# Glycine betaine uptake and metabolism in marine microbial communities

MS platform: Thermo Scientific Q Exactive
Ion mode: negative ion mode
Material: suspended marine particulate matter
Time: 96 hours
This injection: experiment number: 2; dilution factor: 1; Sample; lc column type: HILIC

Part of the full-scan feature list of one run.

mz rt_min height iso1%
105.0446 15.90 5.2e5 -
225.0889 15.90 1.3e5 -
163.0616 15.92 7.9e5 -
134.0348 15.92 7.8e5 -
150.0663 15.92 5.0e5 -
124.0505 15.92 4.3e5 -
108.0190 15.92 3.6e5 -
190.0727 15.92 2.9e5 -
177.0773 15.92 2.8e5 -
172.0620 15.92 2.7e5 -
149.0458 15.92 2.7e5 -
152.0455 15.92 2.5e5 -
216.0885 15.92 2.5e5 -
146.0349 15.92 2.3e5 -
160.0506 15.92 2.3e5 -
202.0729 15.92 2.3e5 -
166.0614 15.92 2.2e5 -
140.0455 15.92 2.0e5 -
173.0823 15.92 1.9e5 -
134.0712 15.92 1.7e5 -
88.0027 15.92 1.5e5 -
63.9994 15.92 1.5e5 -
128.0341 15.92 8.2e4 -
100.0028 15.95 1.1e5 -
103.9978 15.95 8.1e4 -
101.0232 15.96 1.2e5 -
272.9240 15.96 1.2e5 -
236.9146 15.98 1.4e5 -
60.9567 15.99 3.7e5 -
61.0358 15.99 3.5e5 -
80.0105 15.99 1.8e5 -
125.0344 15.99 1.4e5 -
96.0079 15.99 1.3e5 -
161.0460 16.03 2.2e5 -
158.0462 16.06 8.9e4 -
61.0021 16.07 7.0e5 -
61.0041 16.07 2.6e5 -
60.9732 16.09 1.4e5 -
172.9760 16.10 2.4e5 -
60.8695 16.12 6.1e5 -
95.0238 16.14 8.4e5 -
107.0238 16.14 8.3e5 -
82.0398 16.14 7.8e5 -
175.0617 16.14 7.6e5 -
124.0504 16.14 7.2e5 -
159.0667 16.14 6.9e5 -
90.0085 16.14 6.3e5 -
81.0445 16.14 6.3e5 -
110.0347 16.14 6.0e5 -
133.0508 16.14 5.9e5 -
111.0552 16.14 5.5e5 -
162.0663 16.14 5.4e5 -
86.0235 16.14 5.0e5 -
99.0187 16.14 4.6e5 -
97.0395 16.14 4.5e5 -
93.0082 16.14 4.3e5 -
116.0242 16.14 3.1e5 -
133.0396 16.14 2.5e5 -
164.0457 16.14 2.4e5 -
201.0775 16.14 2.3e5 -
227.8882 16.14 2.1e5 -
117.0188 16.14 1.9e5 -
139.0501 16.14 1.6e5 -
191.0567 16.14 1.5e5 -
100.0392 16.14 1.4e5 -
157.0114 16.14 1.4e5 -
171.0667 16.15 7.7e5 -
150.0662 16.15 6.6e5 -
138.0662 16.15 4.8e5 -
189.0773 16.15 4.4e5 -
177.0773 16.15 4.3e5 -
214.9331 16.15 1.2e5 -
256.8902 16.15 7.9e4 -
134.0349 16.17 8.3e5 -
130.0399 16.17 8.1e5 -
157.0510 16.17 7.9e5 -
118.0399 16.17 6.9e5 -
186.0778 16.17 5.9e5 -
216.0886 16.17 3.3e5 -
113.0344 16.17 3.0e5 -
146.0713 16.17 2.9e5 -
173.0460 16.17 2.7e5 -
135.0553 16.17 2.0e5 -
161.0823 16.17 1.8e5 -
205.0725 16.17 1.5e5 -
253.9026 16.17 1.3e5 -
200.0935 16.17 1.2e5 -
129.0910 16.17 1.2e5 -
262.9076 16.17 1.1e5 -
147.0665 16.18 4.9e5 -
61.0033 16.18 2.7e5 -
185.0825 16.18 2.0e5 -
61.0366 16.18 1.9e5 -
61.1145 16.20 8.2e5 -
94.9918 16.20 9.8e4 -
61.0040 16.21 5.1e5 -
82.0286 16.23 7.9e5 -
95.0239 16.23 6.0e5 -
114.0184 16.23 2.7e5 -
84.0078 16.23 2.1e5 -
63.9994 16.23 1.4e5 -
123.9009 16.25 1.2e5 -
61.0175 16.26 4.9e5 -
137.0345 16.28 3.0e5 -
138.0298 16.28 1.2e5 -
76.9687 16.28 1.0e5 -
152.0456 16.29 1.9e5 -
166.0534 16.29 1.5e5 -
210.0779 16.29 1.2e5 -
148.0506 16.32 6.2e5 -
135.0553 16.32 1.4e5 -
228.0889 16.32 1.3e5 -
214.9331 16.32 1.2e5 -
84.0191 16.34 1.3e5 -
228.9317 16.34 1.3e5 -
61.0048 16.37 2.0e5 -
222.9143 16.40 2.7e5 -
184.0622 16.40 1.5e5 -
101.0232 16.40 1.1e5 -
171.0667 16.42 5.2e5 -
76.9867 16.42 2.3e5 -
115.0389 16.42 1.7e5 -
225.0889 16.42 1.3e5 -
61.0268 16.48 3.2e5 -
92.0493 16.48 1.6e5 -
245.9134 16.48 1.2e5 -
256.9108 16.50 2.2e5 -
100.0028 16.50 1.6e5 -
135.9440 16.51 2.3e5 -
61.9983 16.51 2.2e5 -
227.8849 16.51 1.9e5 -
138.0186 16.51 1.3e5 -
203.9282 16.54 1.6e5 -
88.0027 16.57 1.4e5 -
60.9789 16.59 2.5e5 -
61.0166 16.61 7.8e5 -
272.9243 16.61 1.7e5 -
115.0388 16.61 1.4e5 -
157.0510 16.64 7.9e5 -
130.0399 16.64 7.8e5 -
123.0552 16.64 7.8e5 -
82.0285 16.64 7.7e5 -
134.0349 16.64 7.6e5 -
121.0508 16.64 7.4e5 -
118.0398 16.64 6.7e5 -
133.0508 16.64 6.4e5 -
186.0778 16.64 5.9e5 -
162.0664 16.64 5.7e5 -
150.0663 16.64 5.0e5 -
177.0772 16.64 4.0e5 -
187.0617 16.64 3.0e5 -
245.9134 16.65 1.6e5 -
253.9024 16.65 1.5e5 -
133.0395 16.67 1.8e5 -
123.9009 16.67 1.2e5 -
60.8695 16.70 6.8e5 -
61.0269 16.72 3.0e5 -
60.9788 16.75 2.7e5 -
105.9347 16.76 1.4e5 -
214.9332 16.76 1.0e5 -
60.9672 16.78 2.7e5 -
280.9054 16.78 2.1e5 -
94.9918 16.78 1.6e5 -
112.9980 16.78 1.2e5 -
257.9095 16.78 1.1e5 -
129.0910 16.80 1.3e5 -
117.0181 16.81 1.4e5 -
101.0344 16.81 1.2e5 -
213.0727 16.84 1.8e5 -
171.1381 16.84 1.4e5 -
248.9221 16.84 1.2e5 -
227.8839 16.86 1.9e5 -
138.0186 16.86 1.5e5 -
256.9108 16.86 1.4e5 -
92.0241 16.90 5.9e5 -
131.0352 16.90 4.9e5 -
122.0347 16.90 4.7e5 -
108.0191 16.90 3.7e5 -
107.0238 16.90 3.4e5 -
175.0617 16.90 2.8e5 -
189.0775 16.90 2.1e5 -
96.0079 16.90 1.4e5 -
141.0003 16.90 1.2e5 -
88.0027 16.90 1.2e5 -
149.0459 16.90 1.1e5 -
61.0268 16.92 2.8e5 -
133.9840 16.92 1.0e5 -
80.0104 16.94 1.7e5 -
165.0184 16.94 1.3e5 -
272.9241 16.94 1.3e5 -
72.0078 16.95 1.8e5 -
100.0392 16.95 1.2e5 -
286.8883 16.97 1.5e5 -
63.9994 17.00 1.5e5 -
214.0799 17.00 1.5e5 -
203.9281 17.01 1.2e5 -
172.0620 17.03 2.1e5 -
189.0773 17.03 1.8e5 -
144.0556 17.03 1.3e5 -
202.0729 17.03 1.3e5 -
105.9347 17.03 1.3e5 -
132.9832 17.08 3.4e5 -
61.0049 17.08 2.5e5 -
123.9009 17.08 1.6e5 -
171.1381 17.08 1.2e5 -
133.9839 17.08 1.0e5 -
112.9980 17.09 1.1e5 -
265.9100 17.12 2.3e5 -
256.9108 17.12 1.9e5 -
140.9645 17.14 3.6e5 -
60.9667 17.16 8.1e5 -
246.9297 17.16 2.1e5 -
245.9137 17.16 9.3e4 -
60.9567 17.22 3.7e5 -
213.0729 17.22 1.6e5 -
244.9032 17.22 1.5e5 -
162.9591 17.23 9.9e4 -
114.9350 17.25 1.9e5 -
96.9685 17.25 1.5e5 -
166.0534 17.25 1.2e5 -
253.9024 17.25 1.0e5 -
214.0803 17.28 1.8e5 -
94.9918 17.28 1.7e5 -
60.8695 17.30 6.8e5 -
61.0270 17.30 3.0e5 -
117.0183 17.30 1.2e5 -
89.0231 17.30 1.2e5 -
88.0027 17.30 9.5e4 -
148.0506 17.31 6.4e5 -
163.0616 17.31 6.3e5 -
108.0191 17.31 3.1e5 -
115.0389 17.31 1.6e5 -
92.0493 17.31 1.5e5 -
138.0185 17.31 1.2e5 -
133.0396 17.31 1.1e5 -
165.0186 17.31 9.8e4 -
92.0241 17.33 7.3e5 -
120.0555 17.33 7.0e5 -
122.0348 17.33 6.8e5 -
131.0352 17.33 5.9e5 -
130.0399 17.33 5.5e5 -
95.0238 17.33 4.7e5 -
171.0667 17.33 4.7e5 -
134.0349 17.33 4.5e5 -
107.0239 17.33 4.5e5 -
157.0510 17.33 4.0e5 -
159.0667 17.33 3.8e5 -
133.0508 17.33 3.8e5 -
175.0618 17.33 3.6e5 -
110.0347 17.33 3.6e5 -
147.0666 17.33 3.3e5 -
149.0458 17.33 2.7e5 -
65.9972 17.33 2.7e5 -
97.0395 17.33 2.1e5 -
198.0778 17.33 2.0e5 -
172.0621 17.33 1.4e5 -
140.0455 17.33 1.3e5 -
61.0367 17.34 1.3e5 -
61.0075 17.36 1.8e5 -
190.9742 17.36 1.1e5 -
173.0461 17.44 1.6e5 -
253.9023 17.45 1.7e5 -
111.0187 17.45 1.6e5 -
152.0455 17.45 1.5e5 -
190.0728 17.45 1.4e5 -
116.0242 17.45 1.4e5 -
161.0459 17.45 1.4e5 -
113.0345 17.45 1.3e5 -
146.0713 17.45 1.3e5 -
134.0714 17.45 9.2e4 -
121.0507 17.47 5.5e5 -
150.0663 17.47 5.5e5 -
133.0396 17.47 1.4e5 -
93.0081 17.47 1.4e5 -
76.9687 17.50 1.1e5 -
105.9347 17.55 1.6e5 -
107.0370 17.55 1.4e5 -
60.8695 17.60 7.0e5 -
61.0268 17.61 3.0e5 -
162.9592 17.61 1.1e5 -
61.0088 17.63 1.6e5 -
114.9350 17.63 1.3e5 -
61.0049 17.64 2.2e5 -
94.0285 17.64 1.5e5 -
96.9685 17.66 1.8e5 -
157.0113 17.66 1.2e5 -
253.9026 17.67 1.2e5 -
184.0621 17.69 1.7e5 -
161.0824 17.69 1.5e5 -
61.0100 17.69 1.5e5 -
200.0936 17.69 1.4e5 -
135.0665 17.69 1.1e5 -
164.0456 17.71 1.7e5 -
122.0348 17.72 7.5e5 -
201.0777 17.72 1.7e5 -
183.0667 17.72 1.3e5 -
160.0619 17.72 1.2e5 -
90.0085 17.74 5.0e5 -
76.9867 17.74 2.3e5 -
84.0189 17.74 1.8e5 -
214.9332 17.74 1.1e5 -
100.0029 17.74 9.8e4 -
140.0455 17.77 1.9e5 -
127.0501 17.77 1.7e5 -
138.0297 17.77 1.7e5 -
115.0137 17.77 1.1e5 -
244.9034 17.77 9.6e4 -
188.9537 17.78 2.4e5 -
117.0189 17.78 1.5e5 -
304.9203 17.78 1.3e5 -
222.9299 17.78 1.1e5 -
213.0731 17.80 1.6e5 -
159.0302 17.80 9.6e4 -
60.8695 17.82 4.1e5 -
139.0502 17.82 1.6e5 -
129.0295 17.82 1.0e5 -
101.0344 17.82 9.0e4 -
66.0085 17.85 6.4e5 -
111.0188 17.85 3.2e5 -
146.0349 17.85 2.7e5 -
179.0567 17.85 1.7e5 -
191.0568 17.85 1.3e5 -
72.9919 17.85 1.1e5 -
118.0399 17.86 5.4e5 -
124.0505 17.86 4.8e5 -
61.9980 17.86 2.1e5 -
198.0779 17.88 2.8e5 -
60.9786 17.88 2.5e5 -
165.0185 17.88 1.4e5 -
133.0590 17.88 1.2e5 -
132.9831 17.91 2.7e5 -
183.0668 17.91 1.5e5 -
60.8694 17.93 6.7e5 -
171.1382 17.94 1.4e5 -
61.0171 17.96 7.1e5 -
186.0778 17.96 4.7e5 -
174.0665 17.96 1.8e5 -
196.0621 17.96 1.2e5 -
176.0820 17.96 1.1e5 -
108.0191 17.97 6.9e5 -
107.0239 17.97 6.8e5 -
110.0347 17.97 6.1e5 -
157.0511 17.97 5.4e5 -
177.0773 17.97 5.0e5 -
173.0460 17.97 3.4e5 -
166.0614 17.97 3.3e5 -
119.0239 17.97 2.7e5 -
152.0456 17.97 2.7e5 -
216.0886 17.97 2.6e5 -
138.0297 17.97 2.2e5 -
203.0930 17.97 2.1e5 -
193.0724 17.97 2.0e5 -
160.0619 17.97 1.9e5 -
184.0621 17.97 1.8e5 -
165.0772 17.97 1.8e5 -
134.0713 17.97 1.6e5 -
225.0889 17.97 1.5e5 -
191.0931 17.97 1.5e5 -
205.0725 17.97 1.4e5 -
154.0613 17.97 1.3e5 -
98.0347 17.97 9.5e4 -
80.0105 17.99 1.1e5 -
285.9064 18.00 1.9e5 -
178.0615 18.00 1.6e5 -
108.0384 18.00 1.4e5 -
200.0936 18.00 1.4e5 -
164.0820 18.00 1.3e5 -
338.8961 18.04 1.2e5 -
141.0003 18.04 7.7e4 -
61.9980 18.05 2.1e5 -
123.0188 18.05 1.8e5 -
114.9350 18.05 1.7e5 -
286.8884 18.08 1.4e5 -
265.9101 18.10 1.8e5 -
227.8818 18.11 1.7e5 -
253.9024 18.11 1.4e5 -
88.0027 18.11 1.4e5 -
72.9919 18.11 1.3e5 -
123.9009 18.11 9.4e4 -
60.8695 18.13 6.3e5 -
76.0027 18.13 2.4e5 -
60.9783 18.13 2.0e5 -
138.0186 18.13 1.4e5 -
133.9839 18.13 1.3e5 -
190.9742 18.15 1.5e5 -
115.0389 18.15 1.3e5 -
151.0616 18.16 1.7e5 -
100.0392 18.16 1.5e5 -
166.0534 18.16 1.0e5 -
171.1383 18.16 9.2e4 -
120.0555 18.18 8.1e5 -
105.0446 18.18 8.0e5 -
107.0239 18.18 7.7e5 -
95.0239 18.18 7.6e5 -
131.0352 18.18 7.4e5 -
110.0347 18.18 7.1e5 -
81.0445 18.18 7.0e5 -
133.0509 18.18 7.0e5 -
150.0663 18.18 6.4e5 -
130.0400 18.18 6.2e5 -
